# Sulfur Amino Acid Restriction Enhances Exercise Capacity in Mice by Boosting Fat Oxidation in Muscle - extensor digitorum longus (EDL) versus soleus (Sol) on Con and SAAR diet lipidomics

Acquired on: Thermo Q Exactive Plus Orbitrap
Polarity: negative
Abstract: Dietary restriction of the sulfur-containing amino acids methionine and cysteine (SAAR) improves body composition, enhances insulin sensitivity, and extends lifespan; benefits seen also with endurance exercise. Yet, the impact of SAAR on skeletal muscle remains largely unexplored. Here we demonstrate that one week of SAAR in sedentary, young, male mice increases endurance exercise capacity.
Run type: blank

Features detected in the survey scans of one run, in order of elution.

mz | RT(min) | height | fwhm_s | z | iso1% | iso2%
239.202 | 19.97 | 5.1e4 | 27 | - | - | -
863.618 | 19.97 | 5.1e4 | 45 | - | - | -
832.480 | 19.97 | 5.0e4 | 11 | - | - | -
223.134 | 19.97 | 4.9e4 | 31 | - | - | -
936.879 | 19.97 | 4.9e4 | 25 | - | - | -
269.140 | 19.97 | 4.8e4 | 14 | - | - | -
357.155 | 19.97 | 4.6e4 | 13 | - | - | -
271.155 | 19.97 | 4.6e4 | 14 | - | - | -
377.086 | 19.99 | 6.1e4 | 15 | - | - | -
381.231 | 19.99 | 5.7e4 | 35 | - | - | -
240.981 | 19.99 | 5.5e4 | 43 | - | - | -
270.252 | 19.99 | 5.4e4 | 13 | - | - | -
301.129 | 19.99 | 4.7e4 | 21 | - | - | -
519.280 | 19.99 | 4.7e4 | 14 | - | - | -
555.474 | 19.99 | 4.7e4 | 8 | - | - | -
491.150 | 20.01 | 5.6e4 | 11 | - | - | -
341.161 | 20.01 | 5.6e4 | 64 | - | - | -
327.218 | 20.01 | 5.3e4 | 10 | - | - | -
302.928 | 20.01 | 5.2e4 | 31 | - | - | -
270.216 | 20.01 | 5.2e4 | 41 | - | - | -
285.171 | 20.01 | 4.5e4 | 6 | - | - | -
475.255 | 20.04 | 6.1e4 | 29 | - | - | -
211.134 | 20.04 | 6.0e4 | 48 | - | - | -
261.775 | 20.04 | 5.8e4 | 17 | - | - | -
479.254 | 20.04 | 5.7e4 | 46 | - | - | -
312.299 | 20.04 | 5.5e4 | 46 | - | - | -
396.393 | 20.06 | 5.4e4 | 14 | - | - | -
803.632 | 20.06 | 5.2e4 | 11 | - | - | -
761.933 | 20.06 | 4.7e4 | 11 | - | - | -
454.208 | 20.06 | 4.5e4 | 11 | - | - | -
998.860 | 20.08 | 5.6e4 | 6 | - | - | -
477.234 | 20.08 | 5.4e4 | 17 | - | - | -
239.129 | 20.08 | 5.2e4 | 21 | - | - | -
213.077 | 20.08 | 4.5e4 | 14 | - | - | -
447.224 | 20.13 | 5.7e4 | 53 | - | - | -
213.113 | 20.13 | 5.0e4 | 8 | - | - | -
698.604 | 20.15 | 5.4e4 | 11 | - | - | -
405.213 | 20.15 | 5.1e4 | 24 | - | - | -
697.590 | 20.15 | 4.5e4 | 20 | - | - | -
832.560 | 20.18 | 4.5e4 | 11 | - | - | -
719.344 | 20.18 | 4.3e4 | 11 | - | - | -
766.613 | 20.20 | 4.8e4 | 14 | - | - | -
287.150 | 20.22 | 5.4e4 | 21 | - | - | -
754.583 | 20.22 | 4.9e4 | 8 | - | - | -
791.636 | 20.22 | 4.7e4 | 10 | - | - | -
225.113 | 20.22 | 4.6e4 | 22 | - | - | -
221.889 | 20.25 | 6.1e4 | 49 | - | - | -
717.573 | 20.25 | 6.0e4 | 39 | - | - | -
533.297 | 20.25 | 5.6e4 | 17 | - | - | -
862.445 | 20.25 | 5.3e4 | 31 | - | - | -
727.530 | 20.25 | 5.3e4 | 8 | - | - | -
761.278 | 20.25 | 5.2e4 | 14 | - | - | -
552.341 | 20.25 | 5.2e4 | 24 | - | - | -
734.946 | 20.25 | 4.9e4 | 32 | - | - | -
289.129 | 20.25 | 4.7e4 | 13 | - | - | -
339.145 | 20.25 | 4.3e4 | 10 | - | - | -
527.254 | 20.27 | 6.0e4 | 13 | - | - | -
473.240 | 20.29 | 6.1e4 | 28 | - | - | -
860.447 | 20.29 | 5.8e4 | 8 | - | - | -
519.149 | 20.29 | 5.5e4 | 24 | - | - | -
223.849 | 20.29 | 5.3e4 | 34 | - | - | -
307.158 | 20.29 | 5.1e4 | 13 | - | - | -
201.077 | 20.32 | 5.8e4 | 28 | - | - | -
949.765 | 20.32 | 4.6e4 | 21 | - | - | -
463.234 | 20.36 | 4.6e4 | 14 | - | - | -
417.322 | 20.39 | 6.3e4 | 34 | - | - | -
261.775 | 20.39 | 5.7e4 | 34 | - | - | -
213.077 | 20.39 | 5.5e4 | 22 | - | - | -
626.548 | 20.39 | 5.3e4 | 35 | - | - | -
343.140 | 20.41 | 5.8e4 | 18 | - | - | -
880.506 | 20.41 | 5.3e4 | 10 | - | - | -
219.892 | 20.41 | 5.1e4 | 21 | - | - | -
301.129 | 20.43 | 6.1e4 | 21 | - | - | -
401.218 | 20.43 | 5.3e4 | 17 | - | - | -
477.235 | 20.43 | 4.1e4 | 14 | - | - | -
331.140 | 20.46 | 5.7e4 | 52 | - | - | -
455.202 | 20.46 | 5.7e4 | 27 | - | - | -
709.646 | 20.46 | 5.6e4 | 14 | - | - | -
433.208 | 20.46 | 5.4e4 | 25 | - | - | -
269.140 | 20.46 | 5.3e4 | 10 | - | - | -
754.583 | 20.46 | 5.2e4 | 6 | - | - | -
327.254 | 20.46 | 4.8e4 | 35 | - | - | -
493.265 | 20.48 | 4.9e4 | 28 | - | - | -
731.616 | 20.50 | 4.7e4 | 8 | - | - | -
443.261 | 20.53 | 5.6e4 | 20 | - | - | -
911.819 | 20.53 | 5.2e4 | 10 | - | - | -
727.530 | 20.53 | 4.9e4 | 10 | - | - | -
418.195 | 20.55 | 5.7e4 | 31 | - | - | -
219.175 | 20.55 | 5.6e4 | 29 | - | - | -
473.239 | 20.55 | 4.9e4 | 6 | - | - | -
313.130 | 20.57 | 5.7e4 | 45 | - | - | -
519.280 | 20.57 | 5.2e4 | 10 | - | - | -
489.272 | 20.60 | 5.9e4 | 22 | - | - | -
491.150 | 20.60 | 5.7e4 | 36 | - | - | -
432.954 | 20.60 | 5.4e4 | 57 | - | - | -
217.108 | 20.60 | 5.0e4 | 15 | - | - | -
843.891 | 20.60 | 4.0e4 | 13 | - | - | -
273.098 | 20.62 | 5.9e4 | 55 | - | - | -
283.155 | 20.62 | 5.7e4 | 7 | - | - | -
271.155 | 20.62 | 5.4e4 | 20 | - | - | -
